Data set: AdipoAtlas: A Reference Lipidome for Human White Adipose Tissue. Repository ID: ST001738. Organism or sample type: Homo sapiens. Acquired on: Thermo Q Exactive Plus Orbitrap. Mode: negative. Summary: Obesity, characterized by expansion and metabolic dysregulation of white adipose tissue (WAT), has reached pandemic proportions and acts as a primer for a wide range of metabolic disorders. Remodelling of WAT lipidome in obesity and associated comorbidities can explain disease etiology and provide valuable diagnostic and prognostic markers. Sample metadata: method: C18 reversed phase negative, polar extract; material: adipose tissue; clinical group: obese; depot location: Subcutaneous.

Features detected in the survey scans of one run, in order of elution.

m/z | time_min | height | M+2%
254.990 | 16.14 | 4.4e4 | -
117.000 | 16.15 | 1.9e5 | -
974.603 | 16.15 | 7.0e4 | -
163.005 | 16.15 | 4.4e4 | -
146.923 | 16.15 | 4.3e4 | -
662.477 | 16.15 | 3.8e4 | -
598.488 | 16.16 | 1.2e5 | -
128.035 | 16.16 | 1.0e5 | -
152.925 | 16.16 | 8.4e4 | -
606.491 | 16.18 | 6.8e4 | -
100.904 | 16.18 | 2.2e5 | -
689.549 | 16.18 | 4.1e4 | -
906.616 | 16.19 | 8.3e5 | -
108.935 | 16.19 | 3.0e5 | -
178.978 | 16.19 | 2.4e5 | -
534.487 | 16.19 | 1.7e5 | 8
514.275 | 16.19 | 1.4e5 | -
860.609 | 16.19 | 8.3e4 | 21
624.521 | 16.19 | 3.9e4 | -
909.624 | 16.19 | 3.7e4 | -
850.560 | 16.20 | 8.3e5 | 16
158.975 | 16.20 | 8.0e5 | -
531.349 | 16.20 | 3.8e5 | -
761.561 | 16.20 | 1.5e5 | -
146.938 | 16.20 | 1.4e5 | -
451.291 | 16.20 | 1.4e5 | -
806.533 | 16.20 | 9.9e4 | -
876.576 | 16.20 | 8.2e4 | -
584.489 | 16.20 | 7.6e4 | -
782.534 | 16.20 | 7.6e4 | -
707.487 | 16.20 | 6.4e4 | -
751.562 | 16.20 | 5.6e4 | -
746.542 | 16.20 | 5.5e4 | -
102.949 | 16.20 | 4.8e4 | -
797.533 | 16.20 | 4.4e4 | -
752.524 | 16.20 | 4.3e4 | -
693.471 | 16.20 | 3.9e4 | -
738.540 | 16.21 | 2.1e5 | -
547.322 | 16.21 | 1.6e5 | -
648.482 | 16.21 | 1.4e5 | -
145.050 | 16.21 | 6.5e4 | -
747.530 | 16.21 | 6.2e4 | -
110.934 | 16.22 | 1.4e5 | -
908.622 | 16.22 | 1.2e5 | -
115.921 | 16.23 | 5.0e5 | -
760.558 | 16.23 | 2.9e5 | -
720.497 | 16.23 | 9.1e4 | -
918.547 | 16.23 | 8.3e4 | -
799.549 | 16.23 | 6.5e4 | -
687.541 | 16.24 | 3.7e5 | -
750.508 | 16.24 | 3.5e5 | -
788.553 | 16.24 | 2.1e5 | -
1450.132 | 16.24 | 2.0e5 | 59
776.523 | 16.24 | 1.6e5 | -
809.553 | 16.24 | 1.2e5 | -
786.528 | 16.24 | 4.9e4 | -
383.353 | 16.24 | 4.7e4 | -
528.463 | 16.24 | 4.3e4 | -
186.894 | 16.24 | 4.2e4 | -
585.493 | 16.24 | 3.8e4 | -
158.978 | 16.24 | 5.0e5 | -
799.527 | 16.24 | 9.5e4 | -
818.534 | 16.24 | 6.2e4 | -
419.353 | 16.24 | 5.8e4 | -
812.544 | 16.24 | 4.8e4 | -
694.472 | 16.24 | 4.8e4 | -
515.278 | 16.24 | 4.5e4 | -
714.508 | 16.24 | 4.1e4 | -
519.366 | 16.25 | 6.1e4 | -
298.980 | 16.25 | 4.1e4 | -
765.526 | 16.26 | 8.5e5 | -
751.511 | 16.26 | 1.4e5 | -
767.533 | 16.26 | 4.3e4 | -
147.066 | 16.27 | 4.1e4 | -
293.176 | 16.28 | 8.9e4 | -
110.934 | 16.29 | 1.1e5 | -
790.539 | 16.30 | 5.7e5 | 15
100.905 | 16.30 | 2.5e5 | -
766.530 | 16.30 | 2.5e5 | -
808.550 | 16.30 | 2.3e5 | -
606.510 | 16.30 | 8.3e4 | -
831.527 | 16.31 | 4.8e4 | -
877.523 | 16.31 | 1.3e5 | -
659.513 | 16.31 | 8.9e4 | -
134.865 | 16.32 | 1.0e6 | -
100.904 | 16.32 | 1.6e5 | -
834.566 | 16.32 | 5.9e4 | -
805.524 | 16.33 | 7.5e4 | -
783.641 | 16.35 | 5.8e5 | 5
226.966 | 16.35 | 1.6e5 | -
851.628 | 16.35 | 7.7e4 | -
945.510 | 16.35 | 6.4e4 | -
878.527 | 16.35 | 5.4e4 | -
832.512 | 16.35 | 5.2e4 | -
1013.498 | 16.35 | 3.8e4 | -
883.540 | 16.36 | 3.9e5 | -
226.966 | 16.37 | 1.8e5 | -
850.625 | 16.37 | 1.7e5 | -
951.528 | 16.37 | 1.3e5 | -
818.516 | 16.37 | 1.1e5 | 14
781.631 | 16.37 | 5.5e4 | -
918.612 | 16.37 | 4.4e4 | -
1019.515 | 16.37 | 3.8e4 | -
861.548 | 16.38 | 7.8e4 | 16
384.935 | 16.38 | 4.3e4 | -
102.957 | 16.38 | 4.2e4 | -
750.529 | 16.42 | 1.0e6 | 10
158.978 | 16.42 | 4.2e5 | -
178.978 | 16.42 | 2.8e5 | -
762.508 | 16.42 | 1.5e5 | -
841.568 | 16.44 | 9.7e4 | 15
763.511 | 16.44 | 6.9e4 | -
844.532 | 16.45 | 3.2e5 | 14
775.588 | 16.45 | 1.1e5 | -
912.519 | 16.45 | 1.0e5 | -
773.581 | 16.48 | 9.9e5 | -
720.497 | 16.48 | 2.9e5 | -
779.554 | 16.48 | 8.4e4 | -
913.523 | 16.48 | 4.3e4 | -
785.553 | 16.48 | 3.9e4 | -
115.021 | 16.49 | 5.8e4 | -
100.905 | 16.50 | 1.6e5 | -
784.549 | 16.52 | 8.1e4 | -
745.567 | 16.54 | 1.4e5 | -
740.524 | 16.54 | 6.9e4 | -
766.538 | 16.54 | 5.3e4 | -
134.865 | 16.55 | 7.5e5 | -
962.535 | 16.55 | 1.8e5 | -
746.513 | 16.55 | 1.2e5 | -
556.494 | 16.55 | 8.0e4 | -
836.581 | 16.55 | 5.0e4 | -
830.572 | 16.55 | 4.5e4 | -
957.521 | 16.55 | 4.1e4 | -
766.515 | 16.55 | 3.9e4 | -
853.579 | 16.57 | 9.0e5 | -
894.547 | 16.57 | 7.9e5 | -
744.563 | 16.57 | 3.0e5 | -
100.904 | 16.57 | 1.1e5 | -
963.538 | 16.57 | 1.0e5 | -
816.531 | 16.57 | 9.2e4 | -
810.566 | 16.57 | 8.6e4 | -
226.966 | 16.57 | 8.5e4 | -
953.537 | 16.57 | 8.1e4 | 18
160.976 | 16.57 | 3.9e4 | -
746.569 | 16.57 | 3.9e4 | -
884.519 | 16.57 | 3.9e4 | -
767.541 | 16.58 | 3.9e4 | -
132.868 | 16.60 | 1.1e6 | -
988.550 | 16.60 | 4.3e4 | -
956.518 | 16.63 | 6.1e4 | -
1030.522 | 16.63 | 5.4e4 | -
184.007 | 16.64 | 1.8e5 | -
920.563 | 16.64 | 1.5e5 | 17
893.587 | 16.64 | 5.2e4 | -
794.534 | 16.65 | 1.8e5 | 14
747.518 | 16.65 | 1.6e5 | -
591.495 | 16.65 | 1.3e5 | -
761.581 | 16.65 | 1.0e5 | 12
855.585 | 16.65 | 5.4e4 | -
879.594 | 16.65 | 4.3e4 | -
178.978 | 16.67 | 2.1e5 | -
668.508 | 16.67 | 2.1e5 | 7
134.865 | 16.68 | 6.7e5 | -
590.492 | 16.68 | 3.5e5 | -
592.489 | 16.68 | 1.1e5 | -
617.511 | 16.68 | 8.8e4 | -
820.550 | 16.68 | 8.4e4 | 15
461.364 | 16.68 | 8.1e4 | -
160.976 | 16.68 | 5.5e4 | -
644.547 | 16.69 | 8.7e4 | -
878.592 | 16.69 | 8.4e4 | -
688.492 | 16.69 | 6.6e4 | -
554.514 | 16.69 | 3.3e5 | 10
580.511 | 16.69 | 6.4e4 | -
165.041 | 16.72 | 5.9e4 | -
226.966 | 16.72 | 4.3e4 | -
239.059 | 16.75 | 7.2e4 | -
313.078 | 16.75 | 6.1e4 | 20
738.508 | 16.75 | 5.4e5 | -
806.573 | 16.75 | 6.4e4 | -
600.496 | 16.75 | 5.5e4 | -
743.542 | 16.75 | 4.8e4 | -
112.985 | 16.77 | 1.2e6 | -
226.966 | 16.78 | 3.9e4 | -
829.579 | 16.79 | 1.2e6 | -
568.494 | 16.79 | 4.0e5 | -
764.523 | 16.79 | 3.7e5 | -
742.538 | 16.79 | 9.1e4 | -
740.513 | 16.79 | 5.1e4 | -
806.496 | 16.79 | 4.5e4 | -
200.643 | 16.79 | 4.3e4 | -
766.528 | 16.80 | 4.2e4 | -
178.978 | 16.82 | 2.1e5 | -
108.935 | 16.82 | 1.4e5 | -
802.592 | 16.82 | 5.0e4 | -
743.542 | 16.82 | 3.9e4 | -
870.547 | 16.83 | 1.2e6 | 13
749.581 | 16.83 | 1.1e6 | 11
834.565 | 16.83 | 2.4e5 | -
765.527 | 16.83 | 1.6e5 | -
